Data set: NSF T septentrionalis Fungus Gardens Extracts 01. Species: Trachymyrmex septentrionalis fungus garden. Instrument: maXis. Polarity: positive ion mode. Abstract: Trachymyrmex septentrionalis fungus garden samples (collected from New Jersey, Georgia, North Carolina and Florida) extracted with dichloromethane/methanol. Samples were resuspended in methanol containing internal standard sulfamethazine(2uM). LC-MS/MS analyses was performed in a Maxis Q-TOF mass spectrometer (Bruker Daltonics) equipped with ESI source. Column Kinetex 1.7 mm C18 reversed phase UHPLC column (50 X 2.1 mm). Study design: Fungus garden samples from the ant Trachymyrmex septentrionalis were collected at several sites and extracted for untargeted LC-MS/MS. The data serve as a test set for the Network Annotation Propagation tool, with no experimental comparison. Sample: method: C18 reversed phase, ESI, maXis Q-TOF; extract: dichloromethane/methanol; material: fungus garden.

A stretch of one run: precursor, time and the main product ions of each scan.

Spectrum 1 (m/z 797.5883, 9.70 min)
793.503   142 | 779.583   198 | 284.185   1000 | 266.174   387 |
258.168   955 | 256.194   332 | 241.161   213 | 240.160   776 |
238.181   325 | 212.163   259

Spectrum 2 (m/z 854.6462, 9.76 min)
541.386   402 | 505.364   460 | 491.351   510 | 487.353   1000 |
473.337   781 | 328.284   404 | 314.271   417 | 310.275   515 |
196.098   868 | 178.086   622

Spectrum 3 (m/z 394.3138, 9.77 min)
392.387   1000 | 311.318   100 | 310.319   122 | 293.281   283 |
268.299   121 | 255.250   160 | 240.238   177 | 215.185   106 |
191.179   150 | 182.152   144

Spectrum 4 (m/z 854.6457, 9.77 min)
527.369   304 | 523.371   329 | 505.369   302 | 497.322   347 |
487.353   761 | 473.338   805 | 282.277   344 | 258.169   325 |
196.096   1000 | 178.086   425

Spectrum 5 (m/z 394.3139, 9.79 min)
392.389   1000 | 380.264   115 | 359.333   118 | 294.289   130 |
293.292   152 | 292.294   116 | 254.247   122 | 239.184   140 |
226.120   134 | 196.116   125

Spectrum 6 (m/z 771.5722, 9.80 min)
515.331   140 | 497.322   129 | 363.214   67 | 276.180   295 |
259.174   77 | 258.171   1000 | 241.164   122 | 240.160   974 |
230.176   132 | 212.165   438

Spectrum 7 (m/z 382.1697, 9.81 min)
285.300   37 | 284.294   101 | 201.963   125 | 200.968   63 |
199.966   1000 | 166.986   48

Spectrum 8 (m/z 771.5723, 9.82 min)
515.332   99 | 497.324   179 | 276.181   356 | 259.172   92 |
258.170   1000 | 241.162   74 | 240.160   760 | 230.176   68 |
213.167   57 | 212.164   332

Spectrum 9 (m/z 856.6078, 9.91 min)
533.316   154 | 519.300   198 | 497.330   156 | 441.331   166 |
424.321   221 | 423.321   1000 | 336.293   263 | 308.297   166 |
276.184   167 | 240.161   179

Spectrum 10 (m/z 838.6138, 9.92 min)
525.355   199 | 515.332   221 | 511.339   721 | 498.329   192 |
497.321   1000 | 324.286   229 | 276.180   213 | 258.167   301 |
241.160   189 | 240.158   943

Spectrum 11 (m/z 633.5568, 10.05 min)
412.371   144 | 398.341   203 | 397.344   1000 | 384.333   272 |
383.322   393 | 335.313   166 | 334.324   148 | 334.312   143 |
334.162   115 | 306.278   116

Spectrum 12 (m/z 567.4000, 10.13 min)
327.334   193 | 310.319   253 | 308.288   189 | 290.218   234 |
282.283   199 | 255.243   248 | 254.247   1000 | 240.235   568 |
226.233   323 | 226.215   367

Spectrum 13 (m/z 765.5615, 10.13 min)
705.537   102 | 498.332   327 | 497.325   727 | 358.239   144 |
276.181   132 | 258.169   492 | 240.160   1000 | 230.177   151 |
222.148   182 | 212.166   277

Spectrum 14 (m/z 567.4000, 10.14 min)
565.543   108 | 340.315   120 | 310.312   214 | 306.222   107 |
299.309   136 | 282.281   385 | 255.249   119 | 254.249   1000 |
244.228   107 | 240.232   142

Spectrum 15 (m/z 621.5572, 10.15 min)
619.466   64 | 386.344   276 | 385.344   1000 | 384.335   112 |
383.326   417 | 324.318   56 | 323.315   148 | 322.313   423 |
321.301   66 | 320.295   138

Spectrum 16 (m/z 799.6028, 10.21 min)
525.356   464 | 304.211   328 | 287.205   277 | 286.202   968 |
284.184   394 | 276.180   303 | 268.191   698 | 258.169   872 |
240.160   1000 | 212.165   518

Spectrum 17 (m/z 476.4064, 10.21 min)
476.411   1000 | 457.419   65 | 397.417   73 | 396.436   82 |
393.415   88 | 357.108   64 | 262.225   73 | 260.115   70 |
240.121   76 | 185.085   115

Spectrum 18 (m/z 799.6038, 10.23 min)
543.366   189 | 525.351   164 | 304.212   251 | 286.200   1000 |
276.180   275 | 268.192   734 | 258.170   469 | 240.195   354 |
240.160   786 | 212.164   283

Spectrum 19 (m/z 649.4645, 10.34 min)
649.463   1000 | 647.449   310 | 590.446   86 | 589.444   165 |
538.337   61 | 537.344   115 | 535.321   200 | 397.344   89 |
214.079   73 | 213.075   212

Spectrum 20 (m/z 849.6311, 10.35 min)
847.609   373 | 808.988   181 | 808.000   743 | 501.294   382 |
480.314   291 | 479.312   1000 | 336.294   223 | 308.298   261 |
276.181   197 | 240.160   526

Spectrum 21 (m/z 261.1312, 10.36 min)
261.131   1000 | 246.216   130 | 241.880   98 | 191.114   103 |
190.091   105 | 186.047   50

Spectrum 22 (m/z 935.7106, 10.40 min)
931.684   713 | 578.386   541 | 577.378   502 | 567.401   471 |
531.376   726 | 514.372   456 | 513.369   1000 | 354.298   475 |
336.291   734 | 196.097   653

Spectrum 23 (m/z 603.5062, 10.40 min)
603.507   874 | 601.519   63 | 503.409   62 | 352.277   44 |
351.270   244 | 350.267   1000 | 325.113   36 | 323.225   40 |
322.236   87 | 254.248   66

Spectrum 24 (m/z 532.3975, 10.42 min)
532.397   1000 | 530.492   34 | 529.454   28 | 517.344   28 |
497.458   33 | 489.458   27 | 430.221   46 | 318.299   27 |
276.155   383 | 261.266   27

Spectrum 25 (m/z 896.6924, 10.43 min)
541.386   495 | 533.398   520 | 515.384   949 | 505.361   639 |
501.368   1000 | 487.352   883 | 356.315   476 | 338.302   541 |
328.286   532 | 310.310   474

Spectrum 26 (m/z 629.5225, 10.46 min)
629.522   1000 | 627.445   40 | 626.571   22 | 378.285   44 |
377.285   175 | 376.283   672 | 351.269   74 | 350.269   349 |
349.233   29 | 336.264   21

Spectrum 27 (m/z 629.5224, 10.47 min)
629.522   1000 | 627.533   37 | 627.485   34 | 627.434   32 |
377.288   171 | 376.282   940 | 351.267   96 | 350.267   453 |
348.248   30

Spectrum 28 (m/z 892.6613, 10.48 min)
889.627   297 | 888.625   268 | 557.379   198 | 540.372   355 |
539.367   1000 | 515.385   201 | 487.351   213 | 268.192   239 |
254.175   197 | 196.098   237

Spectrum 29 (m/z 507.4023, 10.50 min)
507.407   1000 | 505.338   265 | 395.793   148 | 284.297   190 |
282.274   135 | 263.195   296 | 260.145   174 | 209.110   214 |
180.152   144 | 167.993   303

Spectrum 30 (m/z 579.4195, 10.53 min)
577.437   233 | 327.078   277 | 251.107   979 | 239.105   237 |
227.106   645 | 225.091   1000 | 223.110   222 | 209.088   166 |
187.075   651 | 183.078   340

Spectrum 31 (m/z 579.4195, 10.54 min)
577.461   261 | 517.420   173 | 327.080   205 | 251.111   333 |
235.110   177 | 227.106   370 | 226.095   179 | 225.092   1000 |
195.086   198 | 187.081   179

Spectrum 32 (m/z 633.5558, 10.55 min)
631.504   435 | 630.596   35 | 630.540   54 | 336.253   36 |
308.297   179 | 298.274   75 | 281.267   243 | 280.265   1000

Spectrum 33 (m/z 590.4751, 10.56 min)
590.474   1000 | 588.501   59 | 587.538   46 | 492.409   72 |
491.407   227 | 350.273   83 | 349.259   42 | 348.252   156 |
342.027   41 | 310.306   67

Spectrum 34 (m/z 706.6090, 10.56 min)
704.615   636 | 703.583   229 | 397.339   271 | 380.332   255 |
379.331   901 | 371.325   627 | 354.318   271 | 353.316   1000 |
308.296   425 | 282.276   212

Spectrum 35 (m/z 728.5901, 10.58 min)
728.592   1000 | 725.471   24 | 657.515   31 | 589.510   22 |
425.356   18 | 401.320   30 | 397.313   19 | 376.310   27 |
375.303   38 | 340.217   21

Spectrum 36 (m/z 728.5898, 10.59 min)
728.590   1000 | 726.609   67 | 667.539   63 | 666.529   63 |
657.524   55 | 401.314   72 | 376.282   48 | 375.297   39 |
263.237   47 | 219.208   45

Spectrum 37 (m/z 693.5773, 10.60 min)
691.548   223 | 690.543   624 | 689.528   326 | 385.326   269 |
351.279   183 | 336.286   253 | 310.270   310 | 308.295   1000 |
283.284   248 | 282.278   617

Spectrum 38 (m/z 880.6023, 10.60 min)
880.600   1000 | 877.665   25 | 528.313   108 | 527.311   478 |
525.359   51 | 492.323   40 | 376.281   40 | 288.156   25 |
285.186   28 | 240.151   25

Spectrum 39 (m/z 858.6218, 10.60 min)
858.618   869 | 523.334   224 | 505.328   963 | 504.330   927 |
376.279   1000 | 311.112   215 | 308.295   354 | 302.199   172 |
284.189   163 | 266.180   245

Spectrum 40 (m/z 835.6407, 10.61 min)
833.638   340 | 761.605   256 | 607.451   166 | 564.423   182 |
482.346   461 | 464.345   495 | 435.296   207 | 334.278   183 |
214.109   578 | 196.095   1000

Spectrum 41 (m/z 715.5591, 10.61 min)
715.559   1000 | 713.564   8 | 592.494   8 | 411.338   10 |
377.286   38 | 376.283   170 | 352.266   9 | 351.270   46 |
350.266   137 | 255.232   8

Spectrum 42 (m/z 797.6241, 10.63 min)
706.522   210 | 705.521   635 | 544.396   77 | 470.348   258 |
453.333   90 | 452.336   205 | 239.237   72 | 214.108   287 |
197.102   160 | 196.098   1000

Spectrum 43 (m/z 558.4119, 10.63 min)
558.415   1000 | 556.561   36 | 543.447   20 | 526.436   21 |
514.463   22 | 392.388   34 | 316.192   25 | 302.171   212 |
282.292   25 | 273.188   20

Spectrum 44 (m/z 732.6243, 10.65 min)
729.587   223 | 426.348   131 | 425.349   702 | 413.343   133 |
411.339   347 | 397.342   458 | 380.333   268 | 379.333   1000 |
337.292   182 | 308.292   269

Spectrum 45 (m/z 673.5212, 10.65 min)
671.569   1000 | 535.476   304 | 497.383   145 | 338.235   126 |
337.231   326 | 282.281   82 | 281.210   88 | 265.178   323 |
193.117   240 | 177.088   444

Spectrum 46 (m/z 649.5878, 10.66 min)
647.631   93 | 646.559   86 | 539.406   89 | 412.365   219 |
411.354   555 | 385.342   1000 | 375.331   90 | 348.332   152 |
323.316   92 | 322.308   429

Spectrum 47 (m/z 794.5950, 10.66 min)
792.616   377 | 791.528   261 | 705.519   1000 | 453.340   228 |
257.151   316 | 251.094   312 | 233.082   655 | 205.092   275 |
196.097   448 | 193.131   544

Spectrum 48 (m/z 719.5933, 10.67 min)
717.568   360 | 716.562   747 | 413.349   773 | 412.336   199 |
411.332   1000 | 386.318   135 | 385.313   367 | 354.294   126 |
336.293   196 | 308.294   662

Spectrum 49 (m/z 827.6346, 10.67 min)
571.395   133 | 553.384   145 | 304.211   156 | 287.204   103 |
286.201   555 | 284.184   229 | 269.192   151 | 268.191   1000 |
240.195   355 | 196.097   138

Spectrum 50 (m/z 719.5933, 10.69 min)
717.561   172 | 716.563   764 | 715.561   202 | 413.347   598 |
411.334   1000 | 385.320   296 | 354.298   160 | 336.290   351 |
309.305   155 | 308.298   700

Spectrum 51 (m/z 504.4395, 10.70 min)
504.438   1000 | 502.472   49 | 502.437   35 | 501.385   42 |
473.410   35 | 458.275   36 | 363.804   43 | 355.262   34 |
249.195   40 | 248.199   41

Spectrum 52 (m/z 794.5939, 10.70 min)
733.537   108 | 705.519   1000 | 491.356   90 | 251.089   596 |
233.079   700 | 205.085   315 | 203.178   103 | 201.164   170 |
193.133   110 | 190.060   94

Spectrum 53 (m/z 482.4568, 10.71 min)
480.388   1000 | 480.339   56 | 301.197   74 | 275.261   71 |
245.228   60 | 228.226   57 | 226.216   306 | 209.194   81 |
191.184   53 | 189.165   77

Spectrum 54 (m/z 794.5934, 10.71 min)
705.521   1000 | 477.443   97 | 251.094   367 | 233.082   544 |
217.195   106 | 215.182   127 | 205.089   240 | 203.180   100 |
190.063   98 | 177.089   117

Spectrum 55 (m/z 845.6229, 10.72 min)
845.623   476 | 843.591   279 | 842.587   340 | 808.008   159 |
502.301   111 | 501.295   206 | 493.334   240 | 492.329   975 |
377.289   253 | 376.283   1000

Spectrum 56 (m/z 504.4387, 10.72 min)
504.441   1000 | 471.414   54 | 457.278   40 | 369.236   44 |
328.827   49 | 280.268   78 | 249.232   50 | 247.099   64 |
240.234   43 | 197.060   55

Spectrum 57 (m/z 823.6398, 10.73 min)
746.518   644 | 745.513   1000 | 731.495   295 | 730.497   490 |
729.521   221 | 727.499   322 | 713.489   227 | 712.483   274 |
470.348   292 | 196.098   567

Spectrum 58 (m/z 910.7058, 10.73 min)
569.417   531 | 553.381   1000 | 551.394   626 | 533.391   833 |
519.375   548 | 516.388   714 | 515.392   863 | 338.306   523 |
324.288   518 | 196.098   857

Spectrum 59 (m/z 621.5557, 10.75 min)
537.309   149 | 298.276   89 | 283.277   131 | 282.277   694 |
281.266   140 | 280.265   1000 | 269.268   134 | 268.263   931 |
254.252   104 | 219.175   157

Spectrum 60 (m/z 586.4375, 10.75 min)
531.376   192 | 530.371   258 | 475.318   545 | 474.310   1000 |
473.424   54 | 418.251   302 | 362.194   103 | 333.290   57 |
195.138   72 | 175.017   86

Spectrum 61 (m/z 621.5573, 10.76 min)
537.311   278 | 351.296   172 | 338.357   248 | 286.283   172 |
282.279   802 | 281.257   213 | 280.265   1000 | 269.253   186 |
268.262   926 | 264.268   181

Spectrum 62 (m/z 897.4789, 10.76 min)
732.408   70 | 711.273   69 | 676.362   251 | 675.360   447 |
621.290   178 | 620.297   155 | 619.291   458 | 565.238   142 |
564.228   320 | 563.230   1000

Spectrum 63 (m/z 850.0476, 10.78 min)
809.014   218 | 808.000   1000 | 706.502   71 | 504.322   70 |
472.348   80 | 396.412   115 | 345.208   85 | 258.171   128 |
230.153   80 | 198.105   78

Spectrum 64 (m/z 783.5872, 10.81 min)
783.586   1000 | 781.587   21 | 781.535   31 | 781.508   34 |
502.335   23 | 501.328   65 | 309.283   23 | 244.135   23 |
243.135   21 | 219.120   19

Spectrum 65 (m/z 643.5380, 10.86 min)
643.537   869 | 641.537   61 | 362.265   52 | 352.288   39 |
351.270   123 | 350.267   1000

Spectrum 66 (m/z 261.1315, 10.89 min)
261.130   1000 | 259.109   80 | 258.882   101 | 228.070   61 |
220.171   117 | 212.117   74 | 207.086   110 | 184.095   90 |
179.139   151

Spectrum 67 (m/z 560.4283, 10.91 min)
560.427   1000 | 558.517   37 | 558.488   36 | 557.540   34 |
557.498   29 | 306.249   29 | 305.187   37 | 304.188   221 |
233.225   25 | 179.071   25

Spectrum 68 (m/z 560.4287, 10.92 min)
560.427   1000 | 540.494   34 | 522.419   39 | 472.352   39 |
337.344   37 | 304.298   38 | 304.188   252 | 300.144   52 |
220.986   45 | 178.084   42

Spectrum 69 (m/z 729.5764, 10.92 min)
729.575   1000 | 727.533   51 | 709.614   43 | 671.534   144 |
669.560   79 | 425.349   42 | 397.315   69 | 376.281   195 |
364.282   231 | 195.001   49

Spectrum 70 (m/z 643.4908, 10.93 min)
643.492   1000 | 641.523   377 | 385.303   84 | 373.282   53 |
368.284   34 | 367.296   35 | 359.268   44 | 349.287   46 |
294.279   71 | 282.281   31

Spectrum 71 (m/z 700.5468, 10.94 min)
700.547   1000 | 698.560   135 | 698.466   46 | 697.551   301 |
641.522   45 | 561.487   53 | 558.442   36 | 535.478   109 |
376.282   132 | 355.067   38

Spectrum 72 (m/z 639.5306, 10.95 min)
622.612   262 | 403.312   265 | 386.300   250 | 385.304   453 |
370.265   281 | 369.250   302 | 368.288   432 | 367.295   252 |
349.281   267 | 283.263   1000

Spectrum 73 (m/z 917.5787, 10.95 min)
917.582   310 | 915.645   246 | 642.292   77 | 641.299   151 |
594.273   462 | 593.277   1000 | 581.266   129 | 576.269   73 |
575.261   176 | 533.254   298

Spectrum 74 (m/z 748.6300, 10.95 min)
711.380   185 | 710.381   250 | 709.380   663 | 439.361   309 |
426.347   126 | 425.349   165 | 414.347   228 | 413.348   897 |
412.333   333 | 411.333   1000

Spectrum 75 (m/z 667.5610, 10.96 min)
667.557   586 | 665.543   331 | 664.541   189 | 403.314   470 |
397.342   232 | 386.307   280 | 385.305   1000 | 376.286   526 |
367.298   173 | 348.243   168

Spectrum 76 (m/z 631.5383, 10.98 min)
631.539   752 | 378.296   50 | 352.275   45 | 351.270   170 |
350.266   1000

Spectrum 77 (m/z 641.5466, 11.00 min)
641.538   619 | 639.532   512 | 404.322   305 | 403.319   459 |
385.307   1000 | 376.281   470 | 375.284   346 | 371.295   365 |
357.267   374 | 239.238   350

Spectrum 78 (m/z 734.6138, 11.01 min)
521.394   124 | 497.280   69 | 426.355   194 | 425.350   1000 |
413.344   324 | 411.332   512 | 399.331   133 | 397.318   170 |
392.268   138 | 391.262   223

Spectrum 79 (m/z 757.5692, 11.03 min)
757.568   1000 | 755.591   56 | 755.511   161 | 740.555   45 |
645.445   71 | 431.257   41 | 426.357   45 | 425.349   500 |
411.331   85 | 184.076   91

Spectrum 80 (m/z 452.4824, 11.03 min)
452.482   1000 | 450.469   50 | 450.415   56 | 436.347   53 |
435.354   143 | 434.409   51 | 434.344   244 | 338.349   53 |
326.345   72 | 284.295   41

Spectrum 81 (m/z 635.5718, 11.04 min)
633.531   72 | 633.486   73 | 632.550   159 | 351.267   83 |
350.263   79 | 309.300   89 | 308.295   764 | 300.292   76 |
283.282   235 | 282.279   1000

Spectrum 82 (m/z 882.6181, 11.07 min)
882.615   1000 | 822.530   137 | 821.537   198 | 697.535   69 |
619.212   72 | 602.209   124 | 601.203   358 | 530.331   66 |
529.326   195 | 527.299   106

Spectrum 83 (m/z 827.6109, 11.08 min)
827.610   1000 | 825.538   39 | 720.441   42 | 589.022   39 |
531.355   50 | 482.328   39 | 411.358   36 | 378.420   39 |
233.128   61 | 177.125   36

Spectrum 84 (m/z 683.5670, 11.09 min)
683.567   1000 | 681.527   89 | 605.373   28 | 390.297   26 |
378.286   41 | 377.285   238 | 376.280   795 | 328.082   32 |
282.289   31 | 239.054   78

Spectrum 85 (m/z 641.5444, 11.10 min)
641.550   396 | 639.530   553 | 403.318   260 | 385.305   1000 |
367.296   423 | 349.289   368 | 339.304   256 | 321.283   231 |
235.204   256 | 224.236   231

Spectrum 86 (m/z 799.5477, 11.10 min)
797.595   1000 | 796.622   94 | 738.562   161 | 737.551   339 |
725.521   105 | 724.534   500 | 723.535   800 | 706.521   159 |
705.521   376 | 228.183   87

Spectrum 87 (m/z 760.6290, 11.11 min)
760.639   135 | 758.596   87 | 439.371   85 | 426.352   344 |
425.347   1000 | 411.333   142 | 359.028   90 | 355.073   90 |
300.064   77 | 299.064   159

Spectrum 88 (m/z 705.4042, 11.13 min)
705.404   1000 | 703.557   66 | 702.529   59 | 462.282   92 |
434.289   121 | 385.314   54 | 381.344   53 | 322.168   112 |
304.150   80 | 286.148   117

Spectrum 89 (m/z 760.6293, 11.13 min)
760.631   232 | 439.358   203 | 426.352   405 | 425.345   1000 |
415.034   203 | 411.330   135 | 359.028   275 | 299.062   394 |
281.052   136 | 239.096   146

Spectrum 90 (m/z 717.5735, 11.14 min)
717.572   1000 | 715.557   305 | 714.571   111 | 660.531   109 |
659.530   177 | 413.347   137 | 411.332   249 | 385.317   77 |
378.298   82 | 350.267   81

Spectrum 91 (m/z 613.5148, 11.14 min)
358.066   209 | 357.068   308 | 356.068   316 | 355.070   1000 |
346.980   173 | 344.978   224 | 301.059   173 | 299.062   263 |
285.011   340 | 239.093   418

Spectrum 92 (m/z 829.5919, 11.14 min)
829.587   1000 | 827.624   116 | 825.655   84 | 663.526   98 |
573.360   60 | 546.400   60 | 545.403   68 | 544.395   130 |
288.151   60 | 253.145   66

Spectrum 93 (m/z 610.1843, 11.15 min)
418.997   174 | 400.986   176 | 357.067   172 | 356.070   269 |
355.070   1000 | 299.063   442 | 285.010   548 | 281.052   138 |
266.999   200 | 239.094   258

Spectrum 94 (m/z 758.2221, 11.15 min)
425.349   813 | 416.034   221 | 415.038   437 | 359.030   561 |
355.070   370 | 341.015   215 | 299.062   1000 | 281.050   318 |
239.097   268 | 225.043   230

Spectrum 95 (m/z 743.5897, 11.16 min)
743.591   1000 | 741.516   122 | 686.550   148 | 685.552   205 |
439.361   74 | 412.337   142 | 411.331   660 | 376.278   63 |
283.263   123 | 197.084   105

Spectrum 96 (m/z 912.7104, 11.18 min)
912.714   51 | 909.707   77 | 852.575   48 | 847.650   39 |
554.026   39 | 496.829   40 | 492.326   59 | 308.269   226 |
307.264   1000 | 209.154   37

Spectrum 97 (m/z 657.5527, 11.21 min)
657.552   642 | 655.537   1000 | 401.309   34 | 374.279   33 |
373.279   176

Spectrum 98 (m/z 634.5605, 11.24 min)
632.526   300 | 631.525   750 | 565.480   213 | 563.461   678 |
374.283   191 | 369.311   521 | 351.300   968 | 334.289   334 |
333.291   1000 | 308.294   280

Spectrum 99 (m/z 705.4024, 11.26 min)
705.404   1000 | 703.552   187 | 702.601   138 | 702.533   361 |
701.595   105 | 701.523   134 | 561.486   125 | 385.320   154 |
322.161   152 | 237.225   108

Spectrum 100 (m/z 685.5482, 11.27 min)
685.549   1000 | 683.562   47 | 682.548   70 | 400.309   12 |
389.273   22 | 385.313   11 | 376.278   11 | 363.264   10 |
362.268   14 | 280.275   10
